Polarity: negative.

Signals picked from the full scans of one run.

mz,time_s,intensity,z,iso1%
429.787,778,2.3e1,-,-
270.860,778,2.0e1,-,-
430.789,779,1.3e1,-,-
182.934,779,1.0e1,-,-
831.477,780,2.6e1,-,-
166.882,780,1.2e1,-,-
160.924,780,1.1e1,-,-
310.767,780,1.0e1,-,-
265.139,780,6.9e0,-,-
136.888,782,1.9e1,-,-
142.890,782,1.6e1,-,-
163.884,782,8.1e0,-,-
146.892,783,2.7e1,-,-
188.876,783,8.1e0,-,-
475.799,783,6.1e0,-,-
768.557,783,5.1e0,-,-
457.776,784,1.1e1,-,-
847.465,784,4.1e0,-,-
311.154,785,1.9e1,-,-
270.853,785,1.7e1,-,-
144.920,785,1.2e1,-,-
114.932,785,1.1e1,-,-
234.860,785,9.1e0,-,-
187.879,785,8.1e0,-,-
113.922,785,7.6e0,-,-
154.939,785,5.1e0,-,-
528.673,785,5.1e0,-,-
158.886,786,4.1e1,-,-
176.854,786,2.5e1,-,-
118.920,786,1.7e1,-,-
744.452,786,9.1e0,-,-
176.894,788,8.3e0,-,-
262.810,789,1.3e1,-,-
137.003,790,1.8e1,-,-
204.881,790,1.4e1,-,-
180.938,790,1.2e1,-,-
496.728,790,9.1e0,-,-
308.774,792,1.3e1,-,-
112.981,793,1.7e1,-,-
314.857,793,7.1e0,-,-
